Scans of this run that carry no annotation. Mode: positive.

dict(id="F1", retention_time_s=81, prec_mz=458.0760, mzs=[84.0427, 86.0576, 101.0648, 116.0229, 129.0494, 130.0500, 138.0722, 183.0799, 197.0901, 199.1047, 203.0260, 204.0314, 217.0365, 229.0695, 240.0461, 242.0597, 244.0395, 245.0210, 341.1313, 343.0766, 356.0552, 456.1543], intensities=[46, 74, 7, 15, 46, 6, 7, 8, 10, 6, 100, 9, 33, 14, 8, 14, 10, 17, 27, 6, 9, 29])

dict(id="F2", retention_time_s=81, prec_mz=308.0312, mzs=[84.0060, 84.0428, 102.0123, 104.0086, 111.0448, 129.0505, 132.9765, 149.9977, 171.0335, 195.0393, 199.0350, 205.0196, 209.0151, 211.0378, 222.0402, 223.0248, 240.0463, 241.0480, 268.0301, 275.0378, 284.0379, 286.0393], intensities=[31, 69, 24, 30, 15, 100, 18, 40, 15, 15, 9, 14, 13, 29, 25, 9, 50, 17, 8, 35, 70, 11])

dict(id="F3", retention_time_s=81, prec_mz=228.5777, mzs=[82.0301, 84.0432, 85.0462, 86.0574, 87.0604, 101.0630, 111.0458, 116.0223, 117.0274, 118.0408, 127.0299, 129.0503, 130.0520, 157.0714, 181.0277, 183.0800, 197.0895, 200.1010, 209.9951, 210.0844, 211.0663, 227.0161], intensities=[3, 80, 8, 38, 3, 9, 4, 100, 8, 3, 3, 75, 7, 14, 5, 13, 20, 8, 10, 5, 8, 10])

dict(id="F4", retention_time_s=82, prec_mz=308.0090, mzs=[84.0010, 84.0365, 102.0057, 104.0005, 129.0407, 132.9680, 139.0188, 149.9884, 177.0210, 181.0141, 194.0388, 195.0298, 199.0202, 205.0064, 208.9963, 222.0261, 240.0268, 241.0258, 247.0056, 275.0148, 284.0146, 286.0147], intensities=[41, 67, 15, 31, 100, 15, 7, 20, 8, 12, 6, 7, 12, 11, 15, 18, 23, 5, 10, 24, 34, 19])

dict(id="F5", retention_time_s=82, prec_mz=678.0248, mzs=[147.0071, 165.0011, 188.9926, 189.9749, 190.9783, 192.9852, 216.9760, 217.9599, 234.9781, 235.9819, 244.0212, 293.9908, 303.9710, 304.9719, 321.9733, 322.9760, 389.0241, 407.0276, 417.0060, 435.0096, 436.0112, 678.0249], intensities=[8, 8, 12, 22, 4, 9, 15, 4, 62, 6, 22, 10, 43, 6, 25, 4, 5, 6, 8, 21, 5, 100])

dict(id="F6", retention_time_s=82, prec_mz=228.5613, mzs=[84.0362, 86.0520, 87.0564, 101.0560, 111.0379, 112.0583, 116.0147, 117.0183, 129.0402, 130.0418, 138.0621, 157.0611, 183.0320, 183.0646, 197.0755, 198.0271, 200.0874, 209.9824, 210.0654, 211.0134, 211.0520, 227.0015], intensities=[83, 39, 5, 16, 7, 4, 88, 9, 100, 9, 5, 9, 8, 9, 23, 5, 13, 15, 10, 6, 10, 13])

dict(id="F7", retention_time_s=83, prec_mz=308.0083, mzs=[83.9999, 84.0361, 102.0047, 104.0004, 129.0400, 129.9893, 132.9679, 139.0217, 149.9876, 177.0199, 181.0145, 195.0257, 199.0202, 205.0051, 208.9954, 211.0192, 222.0228, 227.0014, 240.0268, 247.0002, 275.0160, 284.0151], intensities=[44, 41, 11, 31, 100, 11, 15, 14, 37, 10, 13, 17, 13, 11, 12, 10, 20, 11, 70, 23, 29, 89])

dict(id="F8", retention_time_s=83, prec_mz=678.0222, mzs=[147.0080, 165.0016, 171.9709, 188.9902, 189.9750, 192.9834, 216.9745, 217.9586, 234.9773, 235.9802, 244.0202, 293.9891, 303.9697, 304.9705, 321.9732, 322.9745, 389.0224, 407.0247, 417.0063, 435.0082, 436.0115, 678.0229], intensities=[6, 6, 4, 14, 28, 6, 12, 4, 68, 8, 23, 9, 46, 6, 24, 4, 4, 4, 6, 22, 4, 100])

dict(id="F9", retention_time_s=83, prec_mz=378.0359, mzs=[86.0512, 91.0061, 116.0139, 117.0165, 118.9908, 120.0218, 129.0429, 136.0108, 137.0132, 190.0345, 215.0427, 235.0391, 236.0415, 263.0241, 264.0257], intensities=[4, 3, 75, 6, 9, 3, 2, 100, 9, 2, 6, 83, 7, 33, 6])

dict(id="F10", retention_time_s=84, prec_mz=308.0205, mzs=[84.0031, 84.0396, 86.0554, 102.0077, 104.0051, 129.0453, 132.9752, 149.9942, 171.0240, 181.0224, 195.0308, 199.0282, 205.0135, 209.0060, 211.0314, 222.0345, 227.0089, 240.0369, 247.0085, 275.0261, 284.0281, 292.0518], intensities=[43, 51, 16, 14, 52, 94, 13, 46, 8, 17, 12, 9, 18, 21, 38, 20, 16, 65, 16, 36, 100, 9])

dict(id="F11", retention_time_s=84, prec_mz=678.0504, mzs=[129.9928, 147.0139, 165.0076, 188.9976, 189.9823, 192.9919, 216.9834, 217.9675, 234.9872, 235.9890, 244.0301, 294.0006, 303.9816, 304.9798, 321.9861, 322.9881, 389.0376, 407.0388, 417.0211, 435.0258, 436.0309, 678.0509], intensities=[3, 9, 5, 8, 24, 6, 13, 4, 72, 7, 21, 12, 48, 7, 32, 5, 5, 8, 9, 24, 6, 100])

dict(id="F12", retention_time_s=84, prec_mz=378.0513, mzs=[84.0031, 86.0556, 91.0117, 110.0224, 116.0184, 117.0239, 118.0329, 118.9953, 120.0270, 129.0459, 136.0163, 137.0186, 173.0187, 176.0046, 190.0471, 215.0519, 235.0485, 236.0502, 237.0562, 263.0319, 264.0386], intensities=[4, 3, 3, 3, 89, 4, 3, 8, 2, 3, 100, 6, 3, 2, 5, 4, 82, 8, 2, 33, 5])

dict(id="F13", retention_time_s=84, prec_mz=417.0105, mzs=[86.0547, 125.0157, 132.0233, 144.0190, 159.0247, 169.0635, 169.9893, 183.0737, 197.0463, 211.0572, 219.0453, 256.0413, 284.0241, 285.0270, 302.9758, 310.0876, 316.0597, 317.0607, 319.9955, 415.0194, 415.0899, 417.0112], intensities=[46, 34, 17, 22, 100, 21, 11, 30, 51, 31, 13, 78, 62, 11, 52, 17, 88, 15, 56, 11, 99, 94])

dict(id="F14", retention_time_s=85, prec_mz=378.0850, mzs=[91.0198, 110.0319, 116.0291, 119.0058, 136.0289, 137.0302, 215.0721, 221.0329, 235.0695, 236.0734, 263.0559, 264.0624], intensities=[3, 3, 68, 6, 100, 7, 2, 3, 62, 8, 26, 5])

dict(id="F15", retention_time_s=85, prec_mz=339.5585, mzs=[86.0625, 110.0326, 115.0412, 130.0036, 147.0269, 165.0200, 167.9728, 171.9981, 189.0170, 189.9993, 193.0065, 217.0024, 217.9850, 227.0271, 235.0072, 236.0152, 244.0513, 245.0539, 294.0355, 304.0089, 304.9903, 322.0131], intensities=[14, 34, 10, 16, 32, 22, 11, 9, 16, 50, 13, 47, 15, 19, 100, 8, 64, 11, 8, 63, 8, 58])

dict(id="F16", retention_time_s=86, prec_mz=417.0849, mzs=[86.0693, 125.0385, 130.0310, 132.0470, 144.0445, 159.0523, 169.0924, 170.0195, 183.1067, 197.0834, 211.0946, 219.0826, 256.0856, 257.0897, 284.0755, 303.0304, 310.1440, 316.1164, 317.1209, 320.0512, 415.1640, 417.0860], intensities=[46, 38, 14, 16, 35, 92, 22, 17, 22, 38, 17, 14, 74, 13, 87, 50, 15, 57, 12, 72, 88, 100])

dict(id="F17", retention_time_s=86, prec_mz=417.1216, mzs=[86.0774, 125.0490, 130.0423, 144.0554, 159.0661, 169.1087, 183.1217, 197.0982, 211.1130, 219.1036, 229.1183, 256.1088, 257.1126, 284.1003, 303.0570, 310.1708, 316.1443, 317.1479, 320.0809, 321.0837, 415.1998, 417.1211], intensities=[32, 36, 10, 10, 43, 16, 20, 32, 20, 12, 10, 82, 20, 77, 46, 14, 86, 11, 70, 13, 67, 100])

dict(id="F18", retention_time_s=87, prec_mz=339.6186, mzs=[84.0258, 86.0755, 110.0493, 129.0818, 130.0264, 147.0527, 165.0521, 180.0487, 189.0472, 190.0338, 191.0328, 193.0449, 217.0404, 227.0701, 235.0492, 244.0946, 266.0952, 293.0979, 294.0854, 304.0629, 305.0643, 322.0729], intensities=[18, 18, 15, 16, 17, 26, 18, 13, 18, 39, 9, 11, 30, 11, 100, 35, 9, 8, 9, 45, 9, 43])

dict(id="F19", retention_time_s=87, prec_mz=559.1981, mzs=[86.0782, 130.0278, 147.0522, 175.0446, 244.0951, 245.0981, 298.1004, 316.1094, 357.1680, 559.1966], intensities=[7, 6, 12, 2, 100, 16, 2, 2, 4, 6])

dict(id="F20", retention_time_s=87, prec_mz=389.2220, mzs=[84.0332, 84.0687, 86.0857, 87.0883, 120.0557, 129.0906, 157.0862, 171.1002, 201.1134, 217.1074, 219.1228, 225.1500, 229.1432, 230.1290, 242.1718, 244.1208, 258.1293, 270.1686, 276.1411, 355.1729, 371.2160, 389.2240], intensities=[23, 41, 100, 10, 20, 54, 23, 48, 16, 15, 45, 13, 75, 18, 11, 42, 20, 77, 24, 14, 12, 26])

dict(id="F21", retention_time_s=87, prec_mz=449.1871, mzs=[84.0691, 86.0852, 104.0420, 112.0639, 116.0592, 130.0756, 141.0554, 157.0871, 175.0983, 185.0809, 187.1339, 203.0907, 205.0893, 233.0942, 247.0997, 248.1010, 316.1168, 317.1187, 318.1194, 334.1257, 360.6721, 449.1877], intensities=[5, 5, 100, 7, 54, 35, 12, 8, 25, 47, 5, 64, 5, 9, 82, 14, 65, 9, 5, 19, 14, 12])

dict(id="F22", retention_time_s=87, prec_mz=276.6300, mzs=[82.0539, 84.0322, 84.0699, 86.0855, 102.0455, 110.0605, 111.0606, 116.0567, 120.0452, 139.0740, 140.0889, 155.0785, 156.0709, 209.0961, 212.1105, 213.0763, 218.1107, 223.1133, 227.1023, 228.0974, 251.1345, 266.1146], intensities=[6, 18, 7, 27, 7, 100, 6, 19, 7, 8, 6, 6, 7, 7, 32, 9, 17, 6, 13, 7, 11, 16])

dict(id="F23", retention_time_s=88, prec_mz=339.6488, mzs=[84.0346, 86.0866, 110.0620, 130.0388, 134.0580, 146.0669, 147.0661, 165.0630, 180.0658, 189.0659, 190.0522, 210.0787, 217.0629, 227.0910, 235.0697, 236.0741, 244.1162, 244.1562, 294.1054, 304.0931, 322.0987, 323.0959], intensities=[10, 9, 11, 14, 11, 14, 16, 10, 22, 23, 17, 10, 10, 21, 100, 14, 15, 12, 16, 36, 39, 11])

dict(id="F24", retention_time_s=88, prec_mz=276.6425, mzs=[82.0587, 83.0507, 84.0359, 84.0727, 86.0880, 98.0190, 102.0487, 110.0660, 116.0659, 128.0643, 155.0860, 185.0948, 209.1033, 212.1194, 218.1162, 223.1104, 223.1531, 227.1132, 228.1171, 232.1132, 251.1528, 266.1248], intensities=[14, 8, 14, 7, 17, 6, 6, 100, 19, 9, 7, 11, 10, 32, 32, 11, 8, 18, 7, 8, 10, 26])

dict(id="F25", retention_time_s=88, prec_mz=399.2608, mzs=[84.0362, 86.0887, 102.0505, 120.0764, 185.1608, 187.1049, 188.1062, 213.1205, 213.1576, 217.1178, 229.1526, 270.1035, 284.1574, 300.1917, 339.1111], intensities=[3, 10, 3, 3, 15, 100, 5, 2, 6, 13, 4, 2, 2, 4, 3])

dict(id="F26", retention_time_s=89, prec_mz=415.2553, mzs=[86.0895, 87.0927, 125.0675, 156.0725, 159.0865, 169.1284, 183.1471, 187.1042, 189.1213, 197.1257, 211.1410, 219.1304, 229.1533, 241.1529, 256.1440, 284.1367, 303.0952, 310.2159, 311.1724, 316.1866, 320.1251, 415.2579], intensities=[46, 9, 16, 13, 25, 24, 43, 8, 8, 63, 25, 10, 43, 8, 26, 31, 25, 23, 9, 80, 21, 100])

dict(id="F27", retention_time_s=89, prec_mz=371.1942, mzs=[84.0353, 84.0726, 86.0889, 101.0647, 102.0460, 127.0808, 129.0978, 130.0433, 147.0729, 148.0749, 155.0770, 197.1269, 222.1229, 225.1256, 229.1552, 230.1521, 240.1334, 254.1482, 255.1274, 258.1449, 260.1574, 260.1981], intensities=[34, 15, 41, 18, 17, 9, 48, 46, 100, 5, 13, 42, 8, 7, 9, 6, 37, 12, 6, 10, 5, 6])

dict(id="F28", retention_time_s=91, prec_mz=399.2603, mzs=[86.0892, 185.1613, 186.1607, 187.1048, 188.1058, 213.1573, 214.1158, 229.1167, 229.1521, 244.1267], intensities=[10, 14, 2, 100, 8, 5, 3, 4, 4, 3])

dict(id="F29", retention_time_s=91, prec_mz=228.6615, mzs=[84.0734, 85.0710, 86.0889, 101.0996, 109.0378, 116.0651, 129.0969, 138.1219, 144.1358, 157.1329, 165.1005, 169.1305, 181.0946, 182.1224, 183.1007, 183.1426, 197.1618, 198.1666, 211.1030, 211.1427, 216.1368, 218.0606], intensities=[100, 9, 44, 18, 7, 74, 61, 21, 7, 18, 8, 8, 10, 8, 10, 13, 18, 7, 7, 9, 7, 7])

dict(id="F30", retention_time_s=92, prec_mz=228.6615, mzs=[84.0364, 84.0734, 86.0897, 101.1014, 111.0862, 116.0648, 123.0860, 129.0976, 130.1007, 136.1036, 138.1250, 141.0907, 157.1312, 181.0923, 183.1490, 187.1116, 197.1628, 200.1759, 209.0868, 211.1371, 218.0891, 226.1150], intensities=[7, 68, 28, 18, 6, 100, 5, 90, 7, 5, 9, 7, 7, 17, 25, 7, 18, 8, 5, 10, 6, 6])

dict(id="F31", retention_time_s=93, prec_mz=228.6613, mzs=[84.0732, 85.0755, 86.0902, 87.0935, 101.1016, 102.0839, 111.0229, 111.0827, 116.0647, 117.0673, 129.0969, 130.1011, 154.0448, 159.9622, 165.1402, 183.1504, 196.0538, 197.1624, 200.1741, 211.1037, 211.1273, 221.1156], intensities=[100, 9, 40, 5, 11, 4, 3, 4, 68, 5, 68, 13, 4, 3, 9, 16, 5, 20, 13, 5, 5, 4])

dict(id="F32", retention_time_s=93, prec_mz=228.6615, mzs=[84.0735, 85.0779, 86.0895, 87.0945, 88.0380, 101.1009, 116.0648, 117.0693, 129.0976, 130.1012, 138.1245, 157.1315, 183.1046, 183.1471, 197.1629, 200.1746, 210.1576, 211.1450, 222.1579], intensities=[69, 6, 30, 2, 2, 14, 100, 4, 47, 2, 5, 5, 2, 17, 26, 4, 5, 4, 2])

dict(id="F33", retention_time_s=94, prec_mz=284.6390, mzs=[86.0895, 90.0470, 98.0528, 102.0500, 110.0651, 111.0677, 116.0655, 120.0759, 126.0496, 127.0499, 137.0667, 138.0698, 143.1210, 144.0601, 165.0652, 171.1098, 193.0547, 223.1603, 227.1134, 228.1138, 234.1198, 251.1484], intensities=[47, 10, 55, 20, 100, 14, 18, 11, 86, 11, 16, 11, 17, 33, 26, 11, 13, 9, 68, 11, 14, 21])

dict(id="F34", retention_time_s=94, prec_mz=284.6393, mzs=[83.0584, 84.0377, 86.0898, 98.0534, 102.0526, 110.0645, 111.0618, 116.0629, 126.0492, 130.0472, 137.0649, 144.0611, 153.0627, 165.0594, 166.0587, 183.0735, 193.0595, 220.1133, 227.1115, 251.1505, 253.1414, 283.1288], intensities=[7, 11, 20, 57, 7, 100, 6, 12, 37, 6, 23, 14, 7, 19, 19, 6, 9, 8, 30, 9, 8, 6])

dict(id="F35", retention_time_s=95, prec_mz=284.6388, mzs=[84.0370, 86.0886, 98.0538, 110.0661, 116.0647, 126.0487, 127.0506, 143.1128, 144.0617, 165.0619, 166.0609, 171.1107, 193.0594, 209.1222, 220.1175, 226.1149, 227.1137, 228.1014, 228.1170, 251.1478, 253.1287, 267.1250], intensities=[10, 31, 23, 100, 8, 50, 9, 20, 24, 10, 12, 7, 11, 8, 9, 13, 30, 8, 8, 12, 12, 7])

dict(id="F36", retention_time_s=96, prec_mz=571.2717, mzs=[110.0658, 126.0488, 143.0408, 185.0519, 187.1046, 188.1053, 209.0999, 227.1105, 228.1182, 240.0939, 245.1243, 268.0917, 286.1015, 331.1572, 339.1614, 367.1600, 385.1711, 428.2110, 479.2294, 550.2621, 568.2741, 569.2783], intensities=[19, 4, 7, 12, 100, 10, 4, 14, 4, 5, 4, 11, 6, 4, 3, 20, 7, 9, 5, 5, 45, 15])

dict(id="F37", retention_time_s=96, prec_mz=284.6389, mzs=[86.0881, 88.0290, 90.0478, 98.0529, 110.0657, 111.0687, 116.0615, 126.0503, 137.0683, 138.0719, 142.0840, 143.1176, 144.0576, 156.0728, 166.0553, 193.0562, 227.1145, 234.1219, 240.1190, 250.1498, 251.1496, 253.1273], intensities=[40, 15, 32, 82, 100, 20, 19, 73, 25, 20, 16, 28, 33, 21, 21, 29, 18, 16, 29, 24, 18, 17])

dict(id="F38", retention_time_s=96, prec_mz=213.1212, mzs=[84.9548, 90.0472, 100.1054, 110.0631, 111.1093, 116.0659, 124.0710, 143.9932, 155.0769, 157.1009, 166.1024, 177.1020, 187.0487, 195.0549, 199.0785, 211.1402, 213.1216], intensities=[4, 5, 7, 6, 3, 35, 5, 5, 7, 4, 5, 7, 5, 5, 9, 9, 100])

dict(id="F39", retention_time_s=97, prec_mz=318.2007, mzs=[84.0380, 84.0728, 86.0891, 102.0473, 116.0645, 118.0805, 119.0426, 129.0970, 130.0448, 136.0708, 142.0845, 147.0717, 148.0550, 171.1455, 173.1256, 174.1302, 199.1411, 201.1186, 227.1020, 244.1262, 286.1629, 309.1707], intensities=[17, 21, 37, 10, 17, 12, 8, 27, 15, 47, 15, 8, 26, 22, 100, 12, 12, 21, 14, 21, 13, 7])

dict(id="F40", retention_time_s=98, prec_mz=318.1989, mzs=[84.0364, 84.0731, 86.0892, 91.0459, 102.0477, 116.0636, 129.0976, 130.0456, 136.0703, 142.0839, 147.0389, 147.0729, 148.0568, 171.1458, 173.1246, 199.1396, 199.1788, 201.1195, 227.1002, 244.1266, 245.1305, 292.1637], intensities=[14, 28, 55, 12, 24, 13, 35, 28, 76, 16, 10, 10, 31, 24, 100, 14, 10, 30, 19, 36, 10, 12])

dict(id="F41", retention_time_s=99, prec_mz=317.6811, mzs=[84.0370, 84.0732, 86.0890, 102.0476, 116.0641, 119.0430, 129.0974, 130.0446, 136.0709, 142.0804, 147.0418, 147.0719, 148.0551, 171.1479, 173.1249, 199.1411, 199.1782, 201.1184, 227.1002, 244.1252, 256.1652, 292.1639], intensities=[22, 27, 33, 21, 13, 12, 40, 29, 100, 12, 10, 23, 18, 15, 52, 10, 18, 15, 20, 52, 10, 15])

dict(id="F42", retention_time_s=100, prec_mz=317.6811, mzs=[84.0367, 84.0735, 86.0895, 91.0469, 101.0641, 102.0471, 119.0442, 129.0973, 130.0442, 136.0709, 137.0738, 142.0826, 147.0406, 147.0726, 148.0556, 173.1249, 199.1776, 227.1004, 244.1288, 286.1654, 292.1664, 309.1684], intensities=[23, 36, 23, 14, 10, 12, 20, 68, 28, 100, 10, 13, 11, 18, 19, 28, 13, 28, 46, 10, 11, 9])

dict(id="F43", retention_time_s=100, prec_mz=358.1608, mzs=[84.0370, 84.0738, 86.0890, 88.0316, 102.0490, 110.0649, 116.0285, 116.0641, 118.0804, 129.0599, 129.0969, 134.0397, 197.1259, 198.1285, 199.1051, 215.1369, 225.1219, 226.1211, 235.1189, 243.1301, 289.1564, 303.1539], intensities=[32, 5, 66, 16, 7, 20, 8, 29, 27, 6, 15, 80, 100, 8, 4, 38, 23, 5, 5, 15, 8, 5])

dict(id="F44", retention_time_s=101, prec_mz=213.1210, mzs=[83.0477, 105.0608, 110.0570, 113.0133, 116.0648, 124.0005, 129.0618, 129.0972, 131.9693, 138.0597, 140.1374, 156.0440, 168.0831, 184.1483, 188.0286, 190.0051, 195.0700, 196.1128, 201.0728, 211.1383, 213.1225], intensities=[3, 2, 3, 2, 18, 4, 3, 2, 3, 3, 4, 4, 3, 5, 2, 6, 2, 2, 3, 5, 100])

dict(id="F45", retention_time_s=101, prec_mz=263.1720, mzs=[84.0729, 86.0891, 110.0645, 116.0642, 120.0752, 121.0778, 123.0900, 126.0501, 127.0260, 129.0956, 147.1074, 157.1288, 158.1330, 185.1274, 189.0694, 213.1233, 226.1479, 231.0707, 244.1638, 245.1599, 250.0949, 251.1408], intensities=[20, 100, 8, 32, 55, 11, 6, 10, 8, 15, 34, 77, 16, 12, 7, 9, 14, 9, 68, 7, 8, 9])

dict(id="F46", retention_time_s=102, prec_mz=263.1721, mzs=[84.0369, 84.0757, 86.0896, 101.1005, 103.0478, 110.0652, 116.0655, 117.0513, 120.0746, 129.0972, 142.0799, 148.1135, 151.0838, 157.1317, 165.1205, 188.0657, 208.0769, 213.1232, 225.1652, 244.1622, 245.1694, 251.0807], intensities=[7, 15, 100, 14, 9, 8, 52, 8, 92, 17, 7, 7, 9, 50, 7, 10, 8, 8, 7, 66, 7, 16])

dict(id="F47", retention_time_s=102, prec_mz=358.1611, mzs=[84.0371, 84.0729, 86.0888, 88.0300, 102.0493, 110.0648, 116.0272, 116.0648, 118.0797, 129.0973, 134.0397, 197.1253, 198.1218, 215.1372, 225.1204, 226.1203, 227.1007, 243.1306, 244.1306, 251.1468, 289.1588, 305.1735], intensities=[33, 14, 51, 7, 15, 50, 8, 74, 37, 31, 50, 100, 10, 93, 24, 10, 11, 27, 7, 8, 26, 9])

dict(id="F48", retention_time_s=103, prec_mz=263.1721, mzs=[84.0731, 86.0887, 87.0943, 116.0655, 120.0748, 129.1009, 130.0447, 130.0820, 136.0715, 147.1104, 148.1100, 156.0214, 157.1281, 167.1146, 171.1097, 185.1275, 226.1438, 227.1036, 238.1256, 240.0892, 244.1637, 251.0813], intensities=[23, 100, 11, 45, 47, 7, 6, 11, 10, 20, 20, 6, 76, 6, 10, 14, 10, 9, 7, 7, 56, 9])

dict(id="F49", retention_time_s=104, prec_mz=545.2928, mzs=[84.0720, 86.0884, 110.0659, 130.0456, 147.0734, 148.0546, 189.0832, 211.1441, 226.1151, 230.1084, 231.0964, 244.1277, 245.1321, 247.1284, 284.1567, 300.1530, 330.1967, 345.1760, 357.2164, 360.6867, 399.2283, 545.2915], intensities=[4, 18, 4, 8, 14, 6, 4, 4, 5, 5, 4, 100, 11, 6, 4, 7, 4, 15, 5, 6, 6, 10])

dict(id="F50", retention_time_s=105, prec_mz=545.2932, mzs=[84.0379, 86.0895, 110.0660, 130.0448, 147.0724, 159.0741, 161.0869, 173.1257, 187.0688, 226.1185, 244.1280, 245.1310, 247.1276, 284.1620, 300.1534, 345.1764, 346.1820, 357.2105, 360.6888, 399.2231, 543.2706, 545.2882], intensities=[3, 16, 3, 7, 13, 3, 3, 3, 6, 4, 100, 8, 8, 3, 14, 10, 4, 4, 3, 7, 3, 5])

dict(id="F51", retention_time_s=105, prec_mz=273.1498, mzs=[84.0368, 84.0764, 86.0887, 112.0868, 120.0596, 130.0469, 131.0437, 143.1138, 148.0511, 161.0857, 163.1090, 171.0595, 178.1186, 186.1096, 187.0706, 188.0664, 211.1392, 215.1151, 218.0963, 244.1661, 256.1521, 261.0963], intensities=[70, 12, 100, 13, 13, 52, 17, 16, 16, 12, 19, 18, 13, 12, 23, 13, 22, 12, 12, 12, 15, 14])

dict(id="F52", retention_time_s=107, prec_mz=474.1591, mzs=[84.0197, 86.0721, 127.0558, 132.0705, 141.0679, 169.0606, 171.0397, 186.0805, 197.0462, 197.0866, 214.0739, 243.0833, 244.0415, 244.0875, 261.0894, 326.0689, 343.0895, 358.0891, 375.1082, 411.1413, 457.1376, 474.1606], intensities=[27, 52, 20, 27, 27, 23, 21, 17, 38, 24, 88, 100, 32, 17, 55, 31, 82, 17, 46, 38, 23, 49])

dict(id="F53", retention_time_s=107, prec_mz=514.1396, mzs=[84.0564, 86.0707, 110.0435, 115.0587, 116.0406, 130.0227, 140.0482, 147.0450, 158.0577, 158.0805, 167.0434, 175.0815, 213.0417, 213.0768, 229.0777, 255.0941, 256.0907, 300.0902, 302.0717, 344.1118, 361.1211, 514.1375], intensities=[2, 5, 3, 6, 4, 3, 5, 3, 4, 2, 11, 2, 3, 2, 2, 12, 2, 4, 5, 3, 2, 100])

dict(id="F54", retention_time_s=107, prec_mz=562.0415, mzs=[86.0535, 128.0484, 133.9839, 173.0542, 187.0287, 187.0637, 188.9696, 197.0461, 201.0405, 215.0132, 215.0494, 248.9689, 296.0750, 297.0776, 314.0764, 316.0209, 347.9980, 348.9979, 429.0570, 449.0054, 544.0396, 562.0400], intensities=[56, 7, 8, 47, 8, 29, 8, 44, 12, 40, 42, 39, 92, 11, 18, 9, 90, 13, 32, 28, 8, 100])

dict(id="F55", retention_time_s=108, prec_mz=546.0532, mzs=[86.0537, 129.9915, 141.0053, 147.0124, 147.9965, 159.0065, 185.0865, 186.9913, 213.0711, 244.0280, 247.0257, 248.0286, 272.0482, 300.0310, 301.0338, 360.0659, 371.0779, 399.0600, 400.0614, 543.0563, 544.0558, 546.0589], intensities=[99, 13, 11, 17, 14, 31, 15, 42, 12, 81, 75, 10, 22, 100, 25, 18, 13, 48, 9, 11, 9, 9])

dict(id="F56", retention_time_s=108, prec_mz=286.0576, mzs=[83.0269, 84.0033, 86.0535, 90.0140, 105.9995, 110.0185, 115.0358, 116.0169, 117.0196, 118.0258, 120.0260, 129.0454, 143.0551, 144.0574, 156.9929, 171.0388, 183.0711, 198.9885, 226.0249, 228.0778, 245.0262, 271.0253], intensities=[3, 3, 44, 3, 4, 12, 6, 100, 11, 4, 12, 6, 35, 8, 4, 7, 6, 3, 6, 3, 7, 3])

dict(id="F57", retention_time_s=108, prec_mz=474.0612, mzs=[86.0537, 102.0070, 132.0420, 135.9792, 169.0249, 184.9785, 197.0088, 214.0272, 215.0123, 216.0061, 216.9894, 243.0335, 243.9919, 261.0374, 343.0214, 344.0021, 357.0276, 358.0157, 375.0341, 411.0560, 457.0453, 474.0632], intensities=[43, 27, 35, 18, 16, 15, 21, 100, 17, 18, 14, 73, 57, 66, 94, 19, 14, 15, 37, 24, 16, 34])

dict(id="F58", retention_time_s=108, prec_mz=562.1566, mzs=[86.0712, 173.0905, 187.0651, 187.1031, 197.0850, 198.0875, 201.0792, 215.0562, 215.0923, 249.0197, 296.1351, 297.1385, 314.1396, 316.0870, 348.0680, 349.0722, 429.1453, 430.1445, 449.0979, 450.0961, 544.1517, 562.1570], intensities=[41, 25, 6, 21, 39, 6, 17, 35, 58, 35, 91, 16, 18, 6, 85, 12, 36, 6, 27, 6, 10, 100])

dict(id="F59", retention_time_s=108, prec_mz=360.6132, mzs=[84.0195, 84.0555, 86.0717, 102.0279, 110.0426, 116.0407, 117.0433, 129.0712, 156.0408, 166.0194, 176.0796, 217.0800, 231.0696, 239.0950, 244.0805, 251.0984, 253.0750, 289.1003, 303.0949, 305.1092, 312.0947, 355.0784], intensities=[14, 19, 12, 9, 42, 100, 6, 17, 4, 5, 10, 4, 4, 8, 8, 5, 12, 31, 12, 14, 5, 5])

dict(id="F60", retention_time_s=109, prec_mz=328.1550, mzs=[86.0718, 102.0251, 113.0798, 116.0412, 117.0239, 117.0438, 120.0356, 129.0707, 144.0295, 147.0770, 157.1341, 185.1246, 186.1268, 187.1088, 211.0630, 212.0578, 213.1141, 214.1152, 229.0998, 241.0300, 312.0924, 326.1390], intensities=[73, 4, 2, 100, 3, 3, 3, 7, 3, 2, 3, 95, 4, 5, 9, 4, 34, 8, 6, 3, 5, 2])

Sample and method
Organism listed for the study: Homo sapiens
Mass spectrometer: maXis
Preparation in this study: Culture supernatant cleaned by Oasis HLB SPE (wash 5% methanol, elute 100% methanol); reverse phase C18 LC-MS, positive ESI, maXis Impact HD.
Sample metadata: setting: aerobic; method: C18 reverse phase, positive ESI, maXis Impact HD; strain: Staphylococcus epidermidis E13A; material: culture supernatant; extract: SPE, 100% methanol elution; medium: tryptic soy broth
Dataset: HMP cultures full set
